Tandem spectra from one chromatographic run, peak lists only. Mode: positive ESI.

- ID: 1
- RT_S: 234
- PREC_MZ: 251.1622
97.9820 : 6
99.0810 : 6
123.0775 : 5
135.0786 : 6
152.1144 : 4
175.1076 : 3
191.0740 : 6
210.9691 : 4
228.0479 : 2
233.1635 : 4
245.9605 : 4
251.1608 : 100
//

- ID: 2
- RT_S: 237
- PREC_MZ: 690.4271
83.0462 : 5
89.0610 : 4
97.0650 : 6
105.0689 : 5
131.0753 : 5
133.0876 : 12
134.0883 : 4
135.0815 : 7
137.0652 : 4
169.0930 : 7
175.1179 : 4
177.0912 : 4
187.1072 : 4
189.0871 : 6
190.1227 : 5
215.1303 : 62
216.1332 : 9
221.1167 : 4
221.1414 : 5
221.1687 : 5
227.1789 : 4
241.1453 : 8
259.1521 : 10
260.1576 : 17
273.1483 : 6
299.1791 : 4
303.1815 : 32
307.1984 : 5
320.1381 : 4
323.1860 : 4
347.2030 : 8
385.1314 : 5
486.2899 : 5
655.3853 : 15
673.3926 : 6
690.4259 : 100
//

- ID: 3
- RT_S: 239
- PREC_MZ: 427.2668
93.0676 : 7
115.0796 : 10
121.1009 : 11
133.0910 : 11
154.0590 : 6
155.1418 : 8
166.0965 : 10
180.0773 : 9
206.1576 : 9
208.1334 : 4
211.0939 : 5
214.1400 : 6
215.1336 : 3
222.0975 : 5
247.1379 : 3
251.1543 : 6
255.0448 : 6
261.1508 : 10
283.1997 : 4
291.1598 : 2
294.1094 : 6
308.2187 : 7
335.0906 : 7
369.1436 : 6
379.2721 : 7
391.2171 : 6
393.2314 : 7
403.0268 : 10
409.2189 : 9
411.2305 : 4
412.2863 : 5
420.8298 : 6
425.2094 : 10
425.2430 : 17
425.3192 : 5
427.2662 : 100
//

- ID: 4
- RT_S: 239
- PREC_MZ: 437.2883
89.0600 : 11
95.0842 : 16
151.0881 : 4
177.1066 : 13
195.0964 : 14
195.1210 : 9
199.1399 : 7
203.1161 : 9
207.1650 : 10
209.1262 : 10
243.2022 : 7
255.0414 : 9
267.1534 : 6
277.1803 : 7
283.2227 : 16
305.1180 : 8
319.2202 : 12
322.9052 : 4
328.1502 : 10
331.2180 : 7
337.0999 : 4
377.0410 : 6
377.2026 : 11
383.0989 : 7
393.2337 : 7
393.3076 : 7
394.0276 : 9
396.0867 : 5
401.1716 : 11
401.2730 : 10
419.2655 : 4
435.2702 : 37
437.2868 : 100
//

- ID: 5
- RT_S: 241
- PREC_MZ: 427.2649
89.0574 : 18
133.0890 : 14
137.0944 : 16
143.1034 : 9
165.0841 : 22
170.1174 : 12
178.0637 : 14
183.1064 : 19
189.1128 : 17
201.0405 : 14
209.1055 : 21
226.1523 : 9
234.0855 : 15
246.0949 : 11
248.1571 : 14
249.1423 : 10
276.2438 : 12
285.0764 : 11
294.3653 : 11
299.1934 : 9
332.2198 : 11
333.2191 : 11
353.1974 : 9
367.1680 : 11
374.2593 : 11
377.2243 : 9
380.2138 : 15
389.2616 : 9
393.2552 : 16
395.2268 : 9
402.2386 : 11
407.0062 : 9
411.2609 : 9
424.2787 : 18
425.2548 : 20
427.2652 : 100
//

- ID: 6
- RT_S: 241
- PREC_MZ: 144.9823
84.9616 : 9
103.9511 : 9
121.9653 : 100
125.9736 : 7
137.9414 : 3
144.9812 : 88
//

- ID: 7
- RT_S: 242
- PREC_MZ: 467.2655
121.0444 : 15
131.0581 : 15
139.0480 : 11
195.0932 : 19
199.1489 : 18
209.0798 : 9
217.1325 : 13
241.1187 : 12
249.1488 : 13
250.1131 : 9
251.1230 : 43
261.1112 : 11
265.1427 : 14
268.0499 : 11
271.1317 : 17
293.1385 : 15
294.2339 : 10
295.1791 : 15
309.1847 : 12
311.2210 : 10
336.1176 : 11
338.1634 : 9
349.1484 : 10
363.2222 : 13
379.1593 : 12
393.2235 : 12
399.0755 : 10
410.9252 : 9
423.2152 : 15
431.2571 : 12
443.9484 : 12
449.2608 : 20
464.2681 : 10
465.2130 : 10
465.2563 : 20
467.2679 : 100
//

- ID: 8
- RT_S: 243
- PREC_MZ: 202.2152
109.0618 : 15
173.1148 : 11
180.9971 : 4
184.2036 : 15
202.2141 : 100
//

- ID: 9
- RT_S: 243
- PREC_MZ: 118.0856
93.0035 : 4
118.0858 : 100
//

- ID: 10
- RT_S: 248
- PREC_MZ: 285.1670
111.1086 : 5
143.1039 : 21
163.1522 : 16
167.0674 : 9
173.1505 : 22
174.9763 : 17
210.1934 : 16
211.0949 : 16
223.2117 : 34
225.2140 : 27
239.7254 : 5
240.0902 : 20
241.1510 : 12
241.9925 : 7
243.2306 : 49
253.0778 : 15
257.2575 : 21
269.2417 : 21
271.1321 : 10
283.1819 : 26
283.2195 : 15
285.1642 : 100
//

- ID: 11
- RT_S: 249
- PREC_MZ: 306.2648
87.0622 : 23
147.1186 : 20
153.1588 : 6
155.1020 : 19
159.0790 : 14
174.0882 : 6
202.9988 : 17
214.2099 : 16
215.1643 : 6
231.0588 : 28
242.1635 : 17
258.2387 : 18
271.1868 : 24
272.1945 : 37
279.3260 : 5
283.1594 : 9
287.2165 : 20
289.1797 : 20
289.2358 : 18
290.1931 : 22
291.1987 : 17
291.2269 : 23
304.2426 : 4
306.2624 : 100
//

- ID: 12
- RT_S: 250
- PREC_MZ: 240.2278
85.0991 : 9
97.0630 : 18
105.0339 : 17
120.0654 : 21
125.0999 : 12
178.0274 : 15
195.2509 : 6
208.1069 : 9
223.1164 : 16
223.1421 : 14
240.2300 : 100
//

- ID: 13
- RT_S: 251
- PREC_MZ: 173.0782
99.0830 : 11
109.1054 : 8
150.0130 : 7
155.9565 : 10
173.0789 : 100
//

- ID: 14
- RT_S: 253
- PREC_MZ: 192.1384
91.0508 : 7
93.0676 : 8
119.0443 : 9
130.0157 : 7
149.9493 : 6
157.0975 : 9
161.0527 : 7
161.0924 : 5
167.9435 : 2
169.9601 : 7
175.1534 : 14
176.1044 : 7
192.1359 : 100
//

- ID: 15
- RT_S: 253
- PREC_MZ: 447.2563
95.0871 : 4
99.0126 : 4
111.0775 : 2
123.0476 : 2
131.0566 : 3
134.0504 : 3
143.1038 : 3
151.0401 : 3
162.0981 : 5
191.1428 : 2
193.0525 : 3
195.1004 : 2
209.1189 : 3
226.2123 : 2
227.1902 : 4
243.1382 : 4
253.1504 : 3
261.1139 : 2
268.1773 : 2
275.2009 : 4
276.1693 : 2
278.1142 : 2
311.1536 : 4
317.1713 : 3
331.1776 : 3
389.2765 : 2
393.2672 : 2
401.1664 : 2
403.2635 : 2
411.2122 : 3
413.2726 : 3
427.2459 : 3
428.2572 : 4
432.1384 : 2
445.1752 : 3
447.2583 : 100
//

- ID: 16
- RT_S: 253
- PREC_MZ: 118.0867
117.0573 : 14
118.0867 : 100
//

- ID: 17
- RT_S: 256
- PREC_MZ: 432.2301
95.0875 : 28
117.0868 : 19
121.1012 : 21
125.0965 : 43
133.0630 : 19
169.0844 : 15
175.1102 : 17
176.1158 : 37
184.0745 : 18
199.0700 : 16
208.0705 : 17
213.1142 : 34
221.0249 : 17
227.1290 : 34
230.1466 : 29
235.1307 : 77
238.1228 : 15
245.1361 : 100
277.1433 : 16
293.2104 : 22
295.1597 : 46
313.1715 : 23
352.9491 : 17
355.1678 : 25
359.1406 : 25
367.1798 : 18
382.1813 : 17
391.1530 : 16
397.2724 : 19
398.2618 : 18
413.2423 : 22
414.2411 : 22
415.2253 : 38
416.2356 : 23
430.3156 : 20
432.2347 : 21
//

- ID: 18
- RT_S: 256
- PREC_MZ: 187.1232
95.0784 : 11
129.9702 : 13
163.9377 : 11
187.1198 : 100
//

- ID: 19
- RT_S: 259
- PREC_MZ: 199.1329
97.0971 : 15
107.0850 : 72
117.0677 : 17
125.0951 : 100
126.0981 : 26
135.0771 : 15
153.0870 : 61
171.0995 : 36
171.1376 : 51
172.1267 : 6
199.1362 : 50
//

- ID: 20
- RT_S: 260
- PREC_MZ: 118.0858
118.0885 : 100
118.1216 : 12
//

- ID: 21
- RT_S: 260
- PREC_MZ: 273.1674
76.0459 : 31
155.1051 : 15
163.0864 : 13
163.1105 : 20
163.1486 : 10
206.1961 : 5
209.9338 : 8
227.1367 : 16
230.2198 : 23
238.2300 : 35
245.1403 : 100
246.1441 : 49
256.2197 : 28
257.1257 : 13
257.1584 : 34
273.1652 : 64
//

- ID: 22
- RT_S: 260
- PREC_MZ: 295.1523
107.0838 : 14
109.1008 : 11
123.0391 : 20
171.1786 : 4
184.1446 : 14
197.1089 : 14
198.0308 : 6
237.2209 : 14
243.1840 : 23
277.2239 : 7
293.1712 : 48
295.1558 : 100
//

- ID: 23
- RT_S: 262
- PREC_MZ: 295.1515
113.0921 : 18
152.0792 : 24
154.1214 : 12
159.1125 : 12
171.1782 : 15
203.1173 : 5
208.9843 : 10
209.1118 : 12
215.1235 : 18
229.1950 : 17
235.1293 : 21
237.1452 : 16
237.2256 : 29
249.1696 : 23
259.1647 : 21
259.1886 : 23
263.2307 : 12
277.2112 : 24
279.1841 : 12
293.2108 : 12
295.1505 : 100
//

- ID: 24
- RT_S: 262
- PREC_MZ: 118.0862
118.0861 : 100
//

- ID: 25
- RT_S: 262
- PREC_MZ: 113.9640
113.9657 : 89
114.0545 : 36
114.0870 : 100
//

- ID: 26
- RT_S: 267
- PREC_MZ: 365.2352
121.0642 : 12
121.1032 : 14
129.1017 : 4
134.0978 : 7
137.1029 : 10
143.1037 : 9
159.1192 : 5
164.9773 : 6
167.0785 : 19
180.8661 : 8
222.1108 : 6
244.1009 : 4
249.1086 : 5
249.1407 : 7
255.1764 : 11
261.1413 : 8
267.1539 : 7
273.1859 : 100
274.1866 : 18
275.1907 : 5
290.2041 : 7
309.1578 : 6
324.8736 : 8
325.0729 : 6
325.1686 : 11
329.2314 : 5
337.1664 : 14
338.1031 : 5
347.2296 : 100
348.2283 : 33
349.2198 : 8
355.6985 : 4
363.1842 : 7
363.2178 : 7
363.2515 : 19
363.2836 : 4
//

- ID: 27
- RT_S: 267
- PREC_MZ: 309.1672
125.0880 : 81
145.0947 : 42
153.9944 : 18
243.0681 : 67
245.0535 : 48
247.1693 : 42
247.2284 : 59
268.0576 : 75
269.2510 : 63
273.0300 : 67
273.1803 : 55
274.1336 : 17
289.0957 : 71
291.1976 : 73
292.2598 : 54
293.1982 : 100
307.1489 : 68
307.1800 : 100
//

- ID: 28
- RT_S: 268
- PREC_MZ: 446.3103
87.0437 : 4
104.0731 : 15
110.0715 : 12
128.1148 : 4
156.0753 : 100
159.0612 : 15
193.1177 : 13
207.1212 : 10
231.1722 : 10
235.2142 : 15
237.1486 : 15
239.0891 : 7
243.0810 : 7
271.1562 : 12
275.0985 : 9
288.1205 : 13
300.1729 : 14
301.1756 : 15
323.3050 : 14
333.2500 : 17
347.1734 : 12
401.2075 : 15
407.0632 : 11
410.2525 : 7
411.2978 : 15
427.2331 : 10
427.2546 : 15
427.2788 : 12
429.2500 : 12
443.8547 : 7
//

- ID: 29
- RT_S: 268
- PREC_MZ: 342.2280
107.0892 : 20
121.1057 : 14
123.0875 : 14
163.0758 : 22
171.1032 : 13
175.1537 : 18
187.1495 : 15
189.1140 : 34
193.1621 : 15
195.1567 : 16
200.1308 : 25
201.1340 : 14
226.0397 : 12
228.0143 : 12
228.1216 : 44
229.1297 : 13
240.2314 : 26
241.2350 : 17
246.1351 : 12
249.1878 : 47
250.1825 : 15
251.1823 : 15
267.1911 : 28
268.1903 : 34
269.1897 : 14
276.1264 : 19
289.1158 : 12
289.1405 : 14
295.1976 : 19
306.2096 : 37
314.1443 : 15
324.2208 : 79
325.2109 : 17
326.2280 : 22
340.0597 : 13
342.2316 : 100
//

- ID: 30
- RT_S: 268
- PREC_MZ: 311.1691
141.0162 : 8
149.1000 : 8
155.1007 : 8
166.1219 : 8
169.1281 : 8
175.1512 : 11
179.1106 : 6
188.0656 : 6
191.1436 : 6
205.1555 : 3
211.1550 : 6
217.1520 : 8
234.0359 : 5
275.1060 : 3
275.2102 : 8
277.1786 : 6
277.2202 : 6
283.1584 : 4
285.1619 : 6
293.2127 : 11
294.2342 : 1
295.1934 : 10
301.2037 : 4
309.1294 : 5
309.1585 : 6
311.1650 : 100
//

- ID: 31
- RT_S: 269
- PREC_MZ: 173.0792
109.1027 : 69
155.9699 : 100
167.9522 : 78
//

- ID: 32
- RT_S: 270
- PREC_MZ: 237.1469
193.0435 : 10
194.9866 : 17
220.1502 : 16
237.1462 : 100
//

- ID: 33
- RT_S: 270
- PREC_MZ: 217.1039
91.0510 : 17
175.0748 : 32
184.0623 : 5
195.0002 : 18
199.1286 : 15
217.1070 : 100
//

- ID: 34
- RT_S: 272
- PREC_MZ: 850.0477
139.0746 : 5
205.1196 : 5
207.0606 : 5
209.1143 : 5
211.1330 : 6
221.1439 : 6
245.1432 : 5
247.1235 : 6
259.1421 : 5
265.1458 : 5
279.1803 : 6
289.1489 : 5
299.9379 : 6
303.0901 : 7
314.1279 : 6
321.2093 : 8
339.1270 : 6
342.2214 : 6
357.4091 : 5
404.2612 : 5
421.3030 : 6
431.9520 : 12
432.1927 : 5
437.2790 : 6
471.9669 : 6
490.1853 : 6
543.9646 : 8
563.9720 : 8
566.0829 : 6
595.3633 : 6
643.2250 : 5
675.9790 : 19
808.0026 : 100
808.9779 : 17
809.0234 : 12
850.0477 : 50
//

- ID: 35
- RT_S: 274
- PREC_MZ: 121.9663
113.9553 : 10
121.9659 : 100
//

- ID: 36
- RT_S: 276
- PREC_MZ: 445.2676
133.0835 : 45
147.1199 : 40
149.0273 : 30
149.1337 : 33
169.1293 : 33
171.1335 : 29
181.0956 : 30
183.1182 : 30
202.1603 : 39
203.1397 : 31
206.0457 : 100
240.2251 : 62
247.1635 : 28
251.1689 : 37
263.1564 : 32
278.1946 : 34
291.2026 : 37
303.2921 : 29
313.1857 : 25
317.2317 : 25
337.0980 : 45
340.1318 : 37
341.2445 : 43
343.1783 : 31
373.2747 : 23
401.2993 : 33
402.3190 : 37
407.1523 : 24
413.1908 : 37
413.2560 : 36
426.3272 : 30
427.2799 : 25
428.2936 : 27
429.2425 : 37
443.1548 : 24
443.2116 : 34
//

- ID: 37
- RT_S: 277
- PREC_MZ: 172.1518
101.0860 : 10
114.0897 : 9
126.0906 : 17
128.1067 : 100
129.1106 : 24
140.1048 : 14
142.1244 : 44
143.9648 : 15
148.0153 : 12
154.9004 : 14
156.1349 : 26
170.1521 : 8
172.1496 : 37
//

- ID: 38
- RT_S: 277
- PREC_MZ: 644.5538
89.0613 : 21
93.0702 : 24
97.0660 : 15
107.0544 : 36
133.0636 : 16
133.0904 : 15
169.0856 : 18
222.1096 : 21
240.2286 : 100
241.2345 : 46
247.1689 : 22
261.1649 : 17
283.1928 : 15
291.1697 : 17
299.1266 : 24
301.0366 : 26
308.2783 : 16
309.2046 : 12
328.1866 : 10
343.2893 : 80
344.2962 : 24
345.2286 : 19
357.1364 : 16
365.2721 : 39
373.1889 : 17
387.2187 : 15
394.9594 : 12
399.2654 : 12
417.1721 : 13
433.1862 : 16
439.0482 : 15
463.2147 : 10
567.2855 : 9
587.2679 : 12
591.3275 : 18
613.3488 : 15
//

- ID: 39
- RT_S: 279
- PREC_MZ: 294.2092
123.0782 : 24
135.0792 : 24
155.0669 : 19
168.9491 : 11
171.1413 : 100
173.1285 : 25
178.1292 : 22
195.1631 : 9
203.1425 : 19
207.9791 : 16
208.9799 : 17
209.0753 : 14
211.0731 : 24
216.1749 : 10
231.0737 : 7
237.2181 : 12
243.1700 : 25
248.9945 : 11
250.2258 : 8
252.9761 : 20
253.1447 : 22
259.1765 : 31
259.2139 : 19
275.1490 : 31
275.2049 : 28
275.2585 : 22
277.2120 : 95
278.2123 : 20
289.1651 : 17
292.1995 : 15
//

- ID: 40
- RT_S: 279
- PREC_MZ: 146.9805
105.9547 : 13
123.9650 : 60
128.9535 : 4
130.0493 : 12
133.9621 : 9
146.9805 : 100
//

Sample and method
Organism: Homo sapiens
Acquired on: maXis
Preparation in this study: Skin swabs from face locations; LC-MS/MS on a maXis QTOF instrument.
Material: facial skin swab
Time: day 14, 88 hours after use
Treatment: Colgate facial cleanser
Title: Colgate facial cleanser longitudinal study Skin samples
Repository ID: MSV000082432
